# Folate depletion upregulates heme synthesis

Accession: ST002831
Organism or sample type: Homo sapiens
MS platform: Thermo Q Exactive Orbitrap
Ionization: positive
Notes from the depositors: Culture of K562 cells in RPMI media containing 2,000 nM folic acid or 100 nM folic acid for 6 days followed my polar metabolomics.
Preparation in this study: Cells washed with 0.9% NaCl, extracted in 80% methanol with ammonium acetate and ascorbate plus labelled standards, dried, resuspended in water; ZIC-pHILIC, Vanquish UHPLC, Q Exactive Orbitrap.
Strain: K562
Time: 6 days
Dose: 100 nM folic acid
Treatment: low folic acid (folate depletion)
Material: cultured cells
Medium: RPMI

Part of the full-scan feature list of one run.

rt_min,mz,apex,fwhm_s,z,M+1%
5.53,284.077,1.0e5,20,-,-
5.53,746.569,9.8e4,17,-,-
5.57,114.055,2.5e5,22,-,-
5.57,186.096,1.5e5,17,-,-
5.57,329.051,1.4e5,9,-,-
5.57,180.087,1.4e5,17,-,-
5.57,194.066,1.2e5,11,-,-
5.57,536.166,1.1e5,50,-,-
5.57,133.983,1.1e5,19,-,-
5.57,374.109,9.6e4,13,-,-
5.57,100.039,9.3e4,43,-,-
5.57,296.044,9.3e4,28,-,-
5.57,286.092,9.1e4,17,-,-
5.60,157.061,5.7e5,22,-,-
5.60,140.034,3.4e5,80,-,-
5.60,226.180,2.2e5,212,-,-
5.60,113.023,2.1e5,39,-,-
5.60,189.051,1.3e5,15,-,-
5.60,321.082,1.2e5,13,-,-
5.60,261.121,1.2e5,17,-,-
5.60,257.113,1.2e5,37,-,-
5.60,291.119,1.0e5,11,-,-
5.60,114.019,1.0e5,24,-,-
5.60,276.127,9.3e4,9,-,-
5.64,204.123,1.4e6,15,1,10
5.64,202.035,1.2e6,30,-,-
5.64,225.051,3.6e5,30,-,-
5.64,288.119,3.3e5,24,-,-
5.64,138.019,2.3e5,39,-,-
5.64,124.040,1.7e5,67,-,-
5.64,166.014,1.7e5,28,-,-
5.64,244.093,1.3e5,17,-,-
5.64,225.020,1.2e5,33,-,-
5.64,143.034,1.2e5,11,-,-
5.64,109.101,1.1e5,65,-,-
5.64,252.098,1.0e5,13,-,-
5.64,147.065,1.0e5,11,-,-
5.64,292.103,9.3e4,15,-,-
5.64,186.149,9.1e4,20,-,-
5.68,304.139,1.2e5,15,-,-
5.68,117.070,1.2e5,57,-,-
5.68,138.055,1.1e5,24,-,-
5.68,225.087,1.1e5,39,-,-
5.68,316.178,9.5e4,17,-,-
5.71,190.071,1.1e6,24,1,8
5.71,168.066,3.7e5,20,-,-
5.71,240.143,2.0e5,70,-,-
5.71,137.024,1.8e5,20,-,-
5.71,300.120,1.7e5,20,-,-
5.71,228.232,1.5e5,104,-,-
5.71,289.053,1.1e5,13,-,-
5.71,195.123,1.1e5,22,-,-
5.71,150.055,1.0e5,17,-,-
5.71,277.180,1.0e5,26,-,-
5.75,130.050,9.8e5,22,-,-
5.75,221.077,6.6e5,15,-,-
5.75,258.109,4.4e5,20,-,-
5.75,103.050,4.4e5,13,-,-
5.75,116.071,4.1e5,20,-,-
5.75,163.080,3.5e5,20,-,-
5.75,145.050,3.5e5,20,-,-
5.75,84.045,2.1e5,24,-,-
5.75,280.103,1.9e5,20,-,-
5.75,146.981,1.5e5,100,-,-
5.75,197.092,9.4e4,37,-,-
5.79,205.082,4.8e5,20,-,-
5.79,179.107,1.5e5,85,-,-
5.79,250.140,1.3e5,13,-,-
5.79,226.083,1.2e5,46,-,-
5.82,211.072,8.5e5,33,1,12
5.82,336.177,3.1e5,13,-,-
5.82,425.302,1.8e5,20,-,-
5.82,239.991,1.5e5,41,-,-
5.82,186.088,1.5e5,20,-,-
5.82,469.009,1.2e5,15,-,-
5.82,784.584,9.5e4,22,-,-
5.86,155.082,1.2e6,15,1,10
5.86,367.086,5.3e5,11,-,-
5.86,260.096,5.0e5,33,-,-
5.86,132.097,4.5e5,15,-,-
5.86,190.083,4.4e5,17,-,-
5.86,211.012,3.9e5,17,-,-
5.86,219.061,3.6e5,20,-,-
5.86,132.107,3.4e5,13,-,-
5.86,134.106,2.5e5,15,-,-
5.86,86.099,2.0e5,13,-,-
5.86,390.176,1.9e5,15,-,-
5.86,296.124,1.8e5,33,-,-
5.86,251.000,1.7e5,124,-,-
5.86,132.061,1.4e5,9,-,-
5.86,334.161,1.4e5,11,-,-
5.86,343.076,1.3e5,20,-,-
5.86,298.076,1.3e5,15,-,-
5.86,236.125,1.2e5,15,-,-
5.86,198.077,1.1e5,28,-,-
5.86,138.116,1.1e5,13,-,-
5.86,261.973,1.0e5,28,-,-
5.86,159.117,9.8e4,54,-,-
5.86,313.176,9.8e4,24,-,-
5.86,810.600,9.5e4,11,-,-
5.89,92.110,1.1e6,15,-,-
5.89,176.092,1.0e6,17,1,7
5.89,217.082,7.6e5,17,-,-
5.89,245.999,7.2e5,37,-,-
5.89,113.071,7.0e5,9,-,-
5.89,370.234,4.4e5,20,1,30
5.89,89.107,3.0e5,52,-,-
5.89,203.067,1.7e5,24,-,-
5.89,133.099,1.7e5,17,-,-
5.89,353.192,1.6e5,9,-,-
5.89,444.150,1.5e5,17,-,-
5.89,289.140,1.1e5,39,-,-
5.89,783.572,1.0e5,9,-,-
5.93,130.159,7.4e5,24,-,-
5.93,132.108,3.1e5,17,-,-
5.93,214.180,1.4e5,63,-,-
5.93,137.046,1.2e5,11,-,-
5.93,141.139,9.1e4,20,-,-
5.97,140.082,2.9e5,20,-,-
5.97,122.072,2.5e5,17,-,-
5.97,163.133,1.8e5,119,-,-
5.97,174.081,1.7e5,54,-,-
5.97,350.108,1.5e5,30,-,-
6.00,272.077,8.3e5,33,1,13
6.00,215.067,7.0e5,17,-,-
6.00,245.113,3.3e5,26,-,-
6.00,172.080,2.2e5,72,-,-
6.00,304.140,1.0e5,35,-,-
6.04,239.066,3.8e5,76,-,-
6.04,281.134,1.8e5,26,-,-
6.04,212.104,1.5e5,20,-,-
6.08,321.129,1.6e5,15,-,-
6.08,200.103,1.4e5,26,-,-
6.08,132.066,1.3e5,37,-,-
6.08,261.121,1.2e5,39,-,-
6.11,158.081,2.7e5,52,-,-
6.11,196.061,2.2e5,54,-,-
6.11,312.069,1.9e5,33,-,-
6.11,339.117,1.7e5,24,-,-
6.15,126.019,1.1e6,59,-,-
6.15,852.180,1.5e5,20,-,-
6.15,113.035,1.2e5,17,-,-
6.15,188.067,1.1e5,15,-,-
6.18,213.087,1.2e6,26,-,-
6.18,322.107,4.4e5,13,-,-
6.18,243.053,2.1e5,17,-,-
6.18,159.092,1.8e5,22,-,-
6.18,167.045,1.8e5,41,-,-
6.18,183.040,1.5e5,48,-,-
6.18,118.065,1.4e5,20,-,-
6.18,155.107,1.3e5,87,-,-
6.18,276.119,1.3e5,35,-,-
6.18,425.129,1.2e5,13,-,-
6.18,377.146,1.0e5,9,-,-
6.18,98.024,9.8e4,28,-,-
6.22,275.124,1.0e6,28,1,11
6.22,199.108,9.4e5,20,-,-
6.22,156.072,8.7e5,20,-,-
6.22,207.077,8.7e5,17,1,10
6.22,216.134,7.5e5,22,-,-
6.22,234.077,5.8e5,111,-,-
6.22,227.079,4.3e5,20,-,-
6.22,274.091,3.9e5,26,-,-
6.22,138.049,3.6e5,17,-,-
6.22,146.060,3.5e5,20,-,-
6.22,250.051,2.9e5,28,-,-
6.22,269.054,2.5e5,22,-,-
6.22,195.077,2.3e5,33,-,-
6.22,292.114,2.0e5,17,-,-
6.22,144.081,1.6e5,17,-,-
6.22,151.058,1.5e5,13,-,-
6.22,203.093,1.4e5,15,-,-
6.22,158.093,1.4e5,24,-,-
6.22,249.061,1.3e5,17,-,-
6.22,132.081,1.2e5,20,-,-
6.22,283.140,1.1e5,13,-,-
6.22,204.100,9.9e4,13,-,-
6.22,87.026,9.7e4,17,-,-
6.22,229.099,9.2e4,13,-,-
6.26,194.023,1.3e5,15,-,-
6.26,150.064,1.2e5,15,-,-
6.26,307.077,1.0e5,13,-,-
6.29,369.080,1.6e5,20,-,-
6.29,232.118,9.8e4,24,-,-
6.33,335.106,1.1e6,22,1,18
6.33,201.051,8.7e5,46,-,-
6.33,168.077,8.2e5,28,-,-
6.33,156.077,3.7e5,33,-,-
6.33,182.191,3.5e5,24,-,-
6.33,358.114,3.0e5,46,-,-
6.33,138.076,2.4e5,37,-,-
6.33,364.124,1.7e5,20,-,-
6.33,313.056,1.4e5,41,-,-
6.33,142.098,1.2e5,20,-,-
6.33,216.087,1.1e5,22,-,-
6.37,147.169,1.7e5,50,-,-
6.37,206.054,1.3e5,15,-,-
6.40,299.124,1.2e5,39,-,-
6.40,687.216,1.2e5,11,-,-
6.40,215.223,9.6e4,28,-,-
